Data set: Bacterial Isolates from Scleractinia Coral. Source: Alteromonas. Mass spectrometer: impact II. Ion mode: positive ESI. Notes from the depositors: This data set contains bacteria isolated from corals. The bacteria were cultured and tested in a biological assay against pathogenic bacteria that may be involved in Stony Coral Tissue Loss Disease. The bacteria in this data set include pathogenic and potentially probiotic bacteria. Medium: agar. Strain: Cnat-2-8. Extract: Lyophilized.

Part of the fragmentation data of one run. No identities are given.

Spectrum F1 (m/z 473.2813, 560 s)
| m/z | rel. int. |
|---|---|
| 473.281 | 52 |
| 464.276 | 401 |
| 438.187 | 95 |
| 396.267 | 104 |
| 360.184 | 82 |
| 350.269 | 52 |
| 324.193 | 23 |
| 302.172 | 93 |
| 285.146 | 27 |
| 282.182 | 117 |
| 266.248 | 102 |
| 194.082 | 884 |
| 137.024 | 999 |
| 72.081 | 28 |

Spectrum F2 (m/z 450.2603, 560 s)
| m/z | rel. int. |
|---|---|
| 450.260 | 533 |
| 438.188 | 67 |
| 382.252 | 381 |
| 373.739 | 56 |
| 360.185 | 241 |
| 304.229 | 24 |
| 302.171 | 99 |
| 282.182 | 97 |
| 265.155 | 47 |
| 238.217 | 145 |
| 194.081 | 850 |
| 146.165 | 39 |
| 137.023 | 999 |
| 72.081 | 31 |

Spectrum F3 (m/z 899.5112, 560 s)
| m/z | rel. int. |
|---|---|
| 899.513 | 907 |
| 897.499 | 32 |
| 881.500 | 33 |
| 462.335 | 34 |
| 438.188 | 999 |
| 396.178 | 100 |
| 366.202 | 43 |
| 324.192 | 91 |
| 282.182 | 427 |
| 194.081 | 391 |

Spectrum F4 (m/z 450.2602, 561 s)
| m/z | rel. int. |
|---|---|
| 450.259 | 392 |
| 438.186 | 48 |
| 382.251 | 248 |
| 373.738 | 46 |
| 360.184 | 188 |
| 309.290 | 21 |
| 302.171 | 88 |
| 285.145 | 40 |
| 282.181 | 98 |
| 265.155 | 42 |
| 238.216 | 140 |
| 194.081 | 881 |
| 146.165 | 41 |
| 137.023 | 999 |
| 72.081 | 33 |

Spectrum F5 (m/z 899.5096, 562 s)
| m/z | rel. int. |
|---|---|
| 899.510 | 904 |
| 897.499 | 30 |
| 881.499 | 26 |
| 462.332 | 45 |
| 438.187 | 999 |
| 396.178 | 110 |
| 392.181 | 36 |
| 366.203 | 41 |
| 324.192 | 79 |
| 282.181 | 441 |
| 265.156 | 58 |
| 194.081 | 374 |

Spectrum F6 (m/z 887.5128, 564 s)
| m/z | rel. int. |
|---|---|
| 887.509 | 760 |
| 885.494 | 143 |
| 869.502 | 22 |
| 450.332 | 36 |
| 438.187 | 999 |
| 420.177 | 28 |
| 396.176 | 107 |
| 392.180 | 37 |
| 366.202 | 43 |
| 324.191 | 85 |
| 302.171 | 35 |
| 282.180 | 438 |
| 265.154 | 55 |
| 194.081 | 357 |

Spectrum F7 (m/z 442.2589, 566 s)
| m/z | rel. int. |
|---|---|
| 442.259 | 57 |
| 376.251 | 396 |
| 375.245 | 54 |
| 367.738 | 124 |
| 360.183 | 340 |
| 302.171 | 52 |
| 285.145 | 45 |
| 282.181 | 55 |
| 226.216 | 108 |
| 194.081 | 669 |
| 146.165 | 45 |
| 137.023 | 999 |
| 95.085 | 23 |
| 72.080 | 31 |

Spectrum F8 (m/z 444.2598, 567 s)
| m/z | rel. int. |
|---|---|
| 444.260 | 389 |
| 442.259 | 27 |
| 438.187 | 76 |
| 376.252 | 391 |
| 375.244 | 35 |
| 367.739 | 75 |
| 360.184 | 273 |
| 302.171 | 112 |
| 285.145 | 41 |
| 282.181 | 106 |
| 265.155 | 44 |
| 226.217 | 156 |
| 195.084 | 102 |
| 194.081 | 867 |
| 146.165 | 44 |
| 138.027 | 75 |
| 137.023 | 999 |
| 72.080 | 28 |

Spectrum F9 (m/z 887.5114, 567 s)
| m/z | rel. int. |
|---|---|
| 887.511 | 732 |
| 885.497 | 51 |
| 869.500 | 25 |
| 450.333 | 35 |
| 438.187 | 999 |
| 420.176 | 27 |
| 396.176 | 97 |
| 394.197 | 25 |
| 392.182 | 37 |
| 366.202 | 36 |
| 324.192 | 73 |
| 302.171 | 27 |
| 282.181 | 379 |
| 265.155 | 49 |
| 211.108 | 23 |
| 194.081 | 286 |

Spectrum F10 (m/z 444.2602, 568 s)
| m/z | rel. int. |
|---|---|
| 444.259 | 411 |
| 438.187 | 77 |
| 411.285 | 29 |
| 376.252 | 441 |
| 367.739 | 78 |
| 360.184 | 298 |
| 302.171 | 119 |
| 297.290 | 28 |
| 285.144 | 44 |
| 282.181 | 109 |
| 265.155 | 47 |
| 226.216 | 160 |
| 195.084 | 101 |
| 194.081 | 870 |
| 146.165 | 46 |
| 138.026 | 80 |
| 137.023 | 999 |
| 72.081 | 33 |

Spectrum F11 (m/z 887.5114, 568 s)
| m/z | rel. int. |
|---|---|
| 887.510 | 749 |
| 885.497 | 37 |
| 869.500 | 25 |
| 450.332 | 38 |
| 438.187 | 999 |
| 420.177 | 32 |
| 396.176 | 105 |
| 394.196 | 23 |
| 392.181 | 36 |
| 366.202 | 35 |
| 324.192 | 83 |
| 302.171 | 26 |
| 282.181 | 366 |
| 265.155 | 48 |
| 194.081 | 266 |

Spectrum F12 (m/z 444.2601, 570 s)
| m/z | rel. int. |
|---|---|
| 444.259 | 487 |
| 438.187 | 77 |
| 411.286 | 26 |
| 376.251 | 502 |
| 367.739 | 91 |
| 360.184 | 336 |
| 302.171 | 108 |
| 285.144 | 41 |
| 282.181 | 111 |
| 265.155 | 48 |
| 226.216 | 169 |
| 195.084 | 98 |
| 194.081 | 876 |
| 146.165 | 42 |
| 138.027 | 81 |
| 137.023 | 999 |
| 95.085 | 27 |
| 72.080 | 30 |
